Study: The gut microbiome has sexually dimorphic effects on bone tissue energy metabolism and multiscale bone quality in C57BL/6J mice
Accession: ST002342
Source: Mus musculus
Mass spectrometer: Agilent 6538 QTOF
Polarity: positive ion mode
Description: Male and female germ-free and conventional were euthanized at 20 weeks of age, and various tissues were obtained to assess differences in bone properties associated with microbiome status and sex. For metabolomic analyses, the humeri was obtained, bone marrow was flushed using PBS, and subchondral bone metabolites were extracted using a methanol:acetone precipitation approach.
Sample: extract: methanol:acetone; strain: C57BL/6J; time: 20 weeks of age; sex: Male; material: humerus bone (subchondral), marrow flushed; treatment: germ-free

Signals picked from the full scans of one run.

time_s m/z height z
1455 189.010 1.5e3 -
1456 162.012 2.1e3 -
1456 666.804 1.5e3 -
1458 163.125 2.6e3 -
1458 204.058 2.2e3 -
1458 343.216 2.0e3 -
1459 336.925 3.8e3 -
1459 404.912 3.1e3 -
1459 106.955 2.3e3 -
1459 291.110 2.2e3 -
1461 126.973 2.4e3 -
1461 323.039 1.8e3 -
1463 349.176 2.1e3 -
1463 331.204 1.6e3 -
1465 583.873 1.9e3 -
1465 106.952 1.5e3 -
1467 298.971 3.9e3 -
1469 291.116 2.0e3 -
1470 162.008 1.6e3 -
1471 178.154 1.8e3 -
1471 176.035 1.8e3 -
1471 102.285 1.4e3 -
1473 472.890 2.8e3 -
1473 252.959 2.0e3 -
1474 231.058 2.9e3 -
1476 336.918 2.9e3 -
1476 126.969 2.1e3 -
1476 744.848 2.0e3 -
1477 291.110 2.0e3 -
1477 1178.759 1.5e3 -
1478 102.296 1.5e3 -
1480 288.150 2.0e3 -
1480 190.039 1.8e3 -
1480 331.204 1.8e3 -
1481 213.144 2.5e3 -
1481 176.025 1.5e3 -
1482 323.039 1.4e3 -
1484 556.848 2.5e3 -
1486 336.918 2.6e3 -
1486 515.882 2.1e3 -
1489 104.104 2.0e3 -
1490 102.222 1.6e3 -
